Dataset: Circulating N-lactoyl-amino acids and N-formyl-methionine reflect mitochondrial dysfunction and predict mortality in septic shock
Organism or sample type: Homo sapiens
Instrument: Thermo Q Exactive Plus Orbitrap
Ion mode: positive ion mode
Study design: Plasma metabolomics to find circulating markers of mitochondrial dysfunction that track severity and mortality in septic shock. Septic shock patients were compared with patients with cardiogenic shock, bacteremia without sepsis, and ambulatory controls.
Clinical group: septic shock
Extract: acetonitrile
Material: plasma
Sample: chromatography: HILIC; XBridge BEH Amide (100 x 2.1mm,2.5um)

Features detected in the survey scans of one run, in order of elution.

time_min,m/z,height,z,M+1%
3.41,703.823,6.8e4,-,-
3.41,284.115,6.5e4,-,-
3.43,142.086,1.1e6,1,7
3.43,181.060,9.1e5,1,9
3.43,248.128,7.9e5,1,17
3.43,229.082,7.5e5,1,10
3.43,285.123,5.1e5,1,19
3.43,194.117,4.9e5,-,-
3.43,157.061,4.3e5,-,-
3.43,160.133,4.2e5,-,-
3.43,133.049,4.1e5,-,-
3.43,156.077,3.4e5,-,-
3.43,211.071,3.3e5,-,-
3.43,251.102,3.1e5,1,16
3.43,97.028,2.7e5,-,-
3.43,114.108,2.4e5,-,-
3.43,212.074,2.1e5,-,-
3.43,203.110,2.0e5,-,-
3.43,114.127,2.0e5,-,-
3.43,261.183,1.5e5,-,-
3.43,269.149,1.4e5,-,-
3.43,121.040,1.3e5,-,-
3.43,278.069,1.1e5,-,-
3.43,254.117,1.1e5,-,-
3.43,585.270,1.0e5,-,-
3.45,152.057,1.5e5,-,-
3.45,201.102,1.3e5,-,-
3.45,201.112,1.2e5,-,-
3.45,140.034,9.6e4,-,-
3.45,201.087,8.1e4,-,-
3.45,159.092,7.5e4,-,-
3.45,351.065,7.3e4,-,-
3.45,151.061,6.9e4,-,-
3.45,263.139,6.5e4,-,-
3.45,232.027,6.4e4,-,-
3.47,100.112,1.0e6,-,-
3.47,139.050,6.3e5,1,7
3.47,233.128,2.7e5,-,-
3.47,361.273,6.7e4,-,-
3.49,116.107,1.1e6,-,-
3.49,125.163,2.4e5,-,-
3.49,318.227,1.8e5,-,-
3.49,122.023,1.7e5,-,-
3.49,223.071,1.3e5,-,-
3.49,176.128,1.3e5,-,-
3.49,159.051,1.1e5,-,-
3.49,665.245,9.2e4,-,-
3.49,587.033,7.4e4,-,-
3.49,213.159,6.4e4,-,-
3.51,259.092,3.8e5,1,12
3.51,601.334,1.3e5,-,-
3.51,206.102,7.4e4,-,-
3.54,603.292,3.7e5,1,41
3.54,224.128,3.4e5,1,11
3.54,583.323,2.2e5,1,23
3.54,621.303,2.1e5,-,-
3.54,581.308,1.9e5,-,-
3.54,487.283,1.1e5,-,-
3.54,599.319,1.0e5,-,-
3.54,638.329,7.0e4,-,-
3.56,583.255,5.2e5,1,32
3.56,139.087,2.8e5,-,-
3.56,377.145,2.3e5,1,20
3.56,285.026,1.1e5,-,-
3.56,397.044,1.1e5,-,-
3.56,581.239,1.1e5,1,56
3.56,104.053,1.0e5,-,-
3.56,354.227,9.4e4,-,-
3.56,416.316,7.7e4,-,-
3.56,110.071,7.3e4,-,-
3.56,366.139,7.3e4,-,-
3.56,103.021,6.6e4,-,-
3.56,484.362,6.6e4,-,-
3.56,271.165,6.5e4,-,-
3.56,182.052,6.4e4,-,-
3.58,126.066,1.2e6,-,-
3.58,206.045,9.1e5,1,16
3.58,150.112,6.8e5,-,-
3.58,298.114,6.4e5,1,11
3.58,192.069,4.9e5,-,-
3.58,154.072,4.3e5,-,-
3.58,133.032,3.9e5,-,-
3.58,144.065,3.9e5,-,-
3.58,91.054,3.2e5,-,-
3.58,485.268,2.2e5,-,-
3.58,587.287,2.0e5,1,45
3.58,150.058,1.8e5,-,-
3.58,554.056,1.6e5,1,48
3.58,442.152,1.6e5,-,-
3.58,579.292,1.3e5,-,-
3.58,112.112,8.7e4,-,-
3.58,102.128,8.3e4,-,-
3.58,174.058,7.7e4,-,-
3.58,537.226,7.7e4,-,-
3.58,138.074,7.7e4,-,-
3.58,88.063,7.0e4,-,-
3.60,336.053,1.2e6,-,-
3.60,342.044,8.1e5,-,-
3.60,179.040,6.4e5,-,-
3.60,404.191,5.9e5,1,21
3.60,112.051,5.6e5,-,-
3.60,474.321,3.8e5,1,31
3.60,287.044,3.7e5,-,-
3.60,283.050,3.6e5,-,-
3.60,552.059,2.1e5,-,-
3.60,158.117,2.0e5,-,-
3.60,344.041,1.8e5,-,-
3.60,553.058,1.4e5,-,-
3.60,232.043,1.4e5,-,-
3.60,193.122,1.3e5,-,-
3.60,158.081,1.3e5,-,-
3.60,128.045,1.2e5,-,-
3.60,289.041,1.2e5,-,-
3.60,228.123,1.2e5,-,-
3.60,244.093,1.1e5,-,-
3.60,79.228,1.1e5,-,-
3.60,339.047,9.8e4,-,-
3.60,79.450,9.5e4,-,-
3.60,218.121,8.9e4,-,-
3.60,326.196,8.2e4,-,-
3.60,146.063,7.3e4,-,-
3.60,374.253,7.2e4,-,-
3.60,369.154,7.0e4,-,-
3.60,341.044,6.9e4,-,-
3.62,547.304,1.1e6,1,27
3.62,705.840,8.4e5,1,14
3.62,227.175,7.3e5,1,11
3.62,177.043,6.7e5,-,-
3.62,393.050,6.1e5,-,-
3.62,478.197,5.4e5,-,-
3.62,254.102,4.6e5,-,-
3.62,226.107,4.5e5,-,-
3.62,395.047,3.5e5,-,-
3.62,389.056,2.9e5,-,-
3.62,197.128,2.8e5,-,-
3.62,181.038,2.4e5,-,-
3.62,225.123,2.3e5,-,-
3.62,83.049,2.2e5,-,-
3.62,321.181,1.7e5,-,-
3.62,551.061,1.3e5,-,-
3.62,386.199,1.2e5,-,-
3.62,259.104,1.2e5,-,-
3.62,169.134,1.0e5,-,-
3.62,244.131,9.8e4,-,-
3.62,369.129,9.7e4,-,-
3.62,79.006,9.5e4,-,-
3.62,450.321,9.4e4,-,-
3.62,101.060,9.2e4,-,-
3.62,219.076,8.0e4,-,-
3.62,208.097,7.9e4,-,-
3.62,167.091,7.3e4,-,-
3.62,337.050,7.2e4,-,-
3.64,391.053,6.6e5,-,-
3.64,285.047,5.9e5,-,-
3.64,150.055,5.7e5,-,-
3.64,449.337,3.0e5,1,33
3.64,464.300,2.4e5,-,-
3.64,454.292,2.2e5,-,-
3.64,321.144,2.0e5,-,-
3.64,721.054,1.9e5,-,-
3.64,304.118,1.5e5,-,-
3.64,585.356,9.6e4,-,-
3.66,709.072,1.3e6,1,9
3.66,319.165,1.2e6,1,18
3.66,446.053,1.1e6,-,-
3.66,136.076,1.1e6,1,8
3.66,444.056,9.6e5,-,-
3.66,448.050,7.6e5,-,-
3.66,499.056,6.0e5,-,-
3.66,266.116,5.8e5,-,-
3.66,497.059,4.7e5,-,-
3.66,412.305,4.7e5,1,19
3.66,83.060,4.5e5,-,-
3.66,171.076,3.9e5,-,-
3.66,442.059,3.9e5,-,-
3.66,501.053,3.8e5,-,-
3.66,101.071,3.2e5,-,-
3.66,707.075,3.0e5,-,-
3.66,503.050,2.4e5,-,-
3.66,219.113,2.3e5,-,-
3.66,289.067,1.8e5,-,-
3.66,378.177,1.8e5,-,-
3.66,316.095,1.7e5,-,-
3.66,309.144,1.7e5,-,-
3.66,102.055,1.3e5,-,-
3.66,605.061,1.3e5,-,-
3.66,550.062,1.3e5,-,-
3.66,220.097,1.2e5,-,-
3.66,230.046,1.2e5,-,-
3.66,607.058,1.1e5,-,-
3.66,341.247,1.1e5,-,-
3.66,359.258,1.0e5,-,-
3.66,466.233,9.9e4,-,-
3.66,526.254,9.6e4,-,-
3.66,660.063,9.3e4,-,-
3.66,658.066,9.0e4,-,-
3.66,505.047,8.7e4,-,-
3.66,873.074,8.0e4,-,-
3.66,271.056,7.3e4,-,-
3.66,447.050,6.9e4,-,-
3.66,656.068,6.4e4,-,-
3.68,595.349,9.7e5,1,37
3.68,147.065,4.1e5,-,-
3.68,95.024,3.2e5,-,-
3.68,141.999,2.9e5,-,-
3.68,304.129,2.7e5,-,-
3.68,450.047,2.5e5,-,-
3.68,319.128,2.4e5,-,-
3.68,166.086,2.3e5,-,-
3.68,184.097,2.2e5,-,-
3.68,107.049,2.0e5,-,-
3.68,297.170,1.6e5,-,-
3.68,105.070,1.5e5,-,-
3.68,153.066,1.4e5,-,-
3.68,120.081,1.3e5,-,-
3.68,302.102,1.2e5,-,-
3.68,109.065,1.1e5,-,-
3.68,153.055,1.1e5,-,-
3.68,81.033,9.7e4,-,-
3.68,95.085,9.5e4,-,-
3.68,81.070,8.8e4,-,-
3.68,235.108,8.0e4,-,-
3.68,452.044,6.8e4,-,-
3.70,157.061,7.1e5,-,-
3.70,190.107,6.7e5,-,-
3.70,224.092,6.6e5,-,-
3.70,167.107,4.1e5,-,-
3.70,217.107,4.1e5,-,-
3.70,302.123,3.9e5,-,-
3.70,301.139,3.9e5,-,-
3.70,127.050,3.1e5,-,-
3.70,113.034,3.0e5,-,-
3.70,174.076,2.9e5,-,-
3.70,126.022,2.9e5,-,-
3.70,114.055,2.8e5,-,-
3.70,172.097,2.7e5,-,-
3.70,160.097,2.6e5,-,-
3.70,157.086,2.5e5,-,-
3.70,468.153,2.2e5,-,-
3.70,313.085,2.0e5,-,-
3.70,111.044,1.9e5,-,-
3.70,221.154,1.9e5,-,-
3.70,149.096,1.8e5,-,-
3.70,235.117,1.7e5,-,-
3.70,111.055,1.7e5,-,-
3.70,353.170,1.7e5,-,-
3.70,185.117,1.6e5,-,-
3.70,178.086,1.6e5,-,-
3.70,370.063,1.5e5,-,-
3.70,198.043,1.5e5,-,-
3.70,239.164,1.4e5,-,-
3.70,198.062,1.3e5,-,-
3.70,219.138,1.3e5,-,-
3.70,107.085,1.3e5,-,-
3.70,344.243,1.3e5,-,-
3.70,317.149,1.3e5,-,-
3.70,146.081,1.2e5,-,-
3.70,123.989,1.2e5,-,-
3.70,214.107,1.2e5,-,-
3.70,203.128,1.1e5,-,-
3.70,459.252,1.1e5,-,-
3.70,471.176,1.1e5,-,-
3.70,256.154,1.1e5,-,-
3.70,196.097,1.0e5,-,-
3.70,97.065,1.0e5,-,-
3.70,120.011,1.0e5,-,-
3.70,127.075,9.8e4,-,-
3.70,175.112,9.8e4,-,-
3.70,139.075,9.8e4,-,-
3.70,76.039,9.2e4,-,-
3.70,158.154,9.2e4,-,-
3.70,217.097,9.0e4,-,-
3.70,93.070,8.9e4,-,-
3.70,468.249,8.6e4,-,-
3.70,199.144,8.5e4,-,-
3.70,291.170,8.2e4,-,-
3.70,149.081,8.0e4,-,-
3.70,155.070,7.8e4,-,-
3.70,121.101,7.7e4,-,-
3.70,132.065,7.6e4,-,-
3.70,183.065,7.5e4,-,-
3.70,247.154,7.3e4,-,-
3.70,249.169,7.1e4,-,-
3.70,255.159,6.8e4,-,-
3.70,252.144,6.4e4,-,-
3.72,182.048,1.3e6,-,-
3.72,118.086,1.2e6,-,-
3.72,649.322,1.1e6,1,38
3.72,236.095,8.2e5,1,10
3.72,124.087,8.1e5,-,-
3.72,170.117,7.8e5,-,-
3.72,153.041,7.6e5,-,-
3.72,188.074,6.7e5,-,-
3.72,259.049,6.1e5,-,-
3.72,170.970,5.7e5,-,-
3.72,204.087,3.8e5,-,-
3.72,125.071,3.8e5,-,-
3.72,335.160,3.4e5,-,-
3.72,123.055,3.1e5,-,-
3.72,207.113,3.1e5,-,-
3.72,188.128,2.9e5,-,-
3.72,651.337,2.5e5,-,-
3.72,98.071,2.3e5,-,-
3.72,559.341,2.2e5,-,-
3.72,323.160,2.2e5,-,-
3.72,272.185,2.1e5,-,-
3.72,186.112,2.0e5,-,-
3.72,187.071,1.9e5,-,-
3.72,186.076,1.8e5,-,-
3.72,99.055,1.8e5,-,-
3.72,142.123,1.6e5,-,-
3.72,97.076,1.5e5,-,-
3.72,237.148,1.4e5,-,-
3.72,153.091,1.3e5,-,-
3.72,164.038,1.3e5,-,-
3.72,462.284,1.2e5,-,-
3.72,141.066,1.1e5,-,-
3.72,145.032,1.1e5,-,-
3.72,124.076,1.1e5,-,-
3.72,144.982,1.1e5,-,-
3.72,316.212,1.0e5,-,-
3.72,388.074,9.8e4,-,-
3.72,294.135,9.3e4,-,-
3.72,190.144,9.3e4,-,-
3.72,126.055,9.2e4,-,-
3.72,246.124,9.2e4,-,-
3.72,135.080,9.2e4,-,-
3.72,211.133,9.1e4,-,-
3.72,154.086,8.6e4,-,-
3.72,146.980,7.0e4,-,-
3.72,235.133,6.4e4,-,-
3.74,303.134,9.8e5,1,16
3.74,337.175,8.0e5,1,15
3.74,301.118,7.9e5,-,-
3.74,330.227,6.6e5,1,18
3.74,445.595,6.4e5,2,36
3.74,255.097,6.0e5,-,-
3.74,323.171,3.1e5,1,13
3.74,259.173,2.4e5,-,-
3.74,204.123,1.7e5,-,-
3.74,218.085,1.7e5,-,-
3.74,262.111,1.5e5,-,-
3.74,437.155,1.3e5,-,-
3.74,113.060,1.2e5,-,-
3.74,267.097,9.1e4,-,-
3.74,228.159,8.1e4,-,-
3.76,544.311,6.2e5,1,28
3.76,315.232,3.9e5,-,-
3.76,238.107,3.5e5,-,-
3.76,297.221,2.0e5,-,-
3.76,557.325,1.8e5,-,-
3.76,229.155,1.8e5,-,-
3.76,258.081,1.7e5,-,-
3.76,351.253,1.6e5,-,-
3.76,764.877,7.5e4,-,-
3.78,430.295,1.3e6,1,27
3.78,483.342,9.2e5,1,25
3.78,412.284,4.9e5,1,22
3.78,175.075,4.8e5,-,-
3.78,147.080,3.7e5,-,-
3.78,268.118,3.0e5,-,-
3.78,139.050,2.1e5,-,-
3.78,549.266,1.5e5,-,-
3.78,239.091,1.1e5,-,-
3.78,403.226,1.0e5,-,-
3.78,252.125,8.7e4,-,-
3.78,355.150,7.0e4,-,-
3.80,305.149,8.8e5,1,17
3.80,488.298,6.4e5,1,29
3.80,454.316,6.0e5,1,29
3.80,286.139,5.6e5,-,-
3.80,254.220,2.8e5,-,-
3.80,393.223,2.2e5,-,-
3.80,497.050,2.1e5,-,-
3.80,510.280,1.7e5,-,-
3.80,633.255,1.6e5,-,-
3.80,504.272,1.5e5,-,-
3.80,499.047,1.2e5,-,-
3.80,170.056,1.2e5,-,-
3.80,153.029,1.1e5,-,-
3.80,290.178,7.4e4,-,-
3.80,125.034,7.4e4,-,-
3.80,136.062,6.6e4,-,-
3.82,180.102,1.1e6,1,10
3.82,120.044,7.9e5,-,-
3.82,555.309,6.7e5,1,31
3.82,138.055,3.6e5,-,-
3.82,655.297,3.3e5,1,39
3.82,450.175,2.8e5,-,-
3.82,85.028,2.7e5,-,-
3.82,761.302,1.9e5,1,47
3.82,221.092,1.8e5,-,-
3.82,616.405,1.0e5,-,-
3.82,187.096,9.9e4,-,-
3.82,313.175,8.8e4,-,-
3.82,256.224,8.3e4,-,-
3.82,216.123,8.2e4,-,-
3.82,336.069,7.8e4,-,-
3.82,132.102,6.4e4,-,-
3.84,531.309,6.6e5,1,30
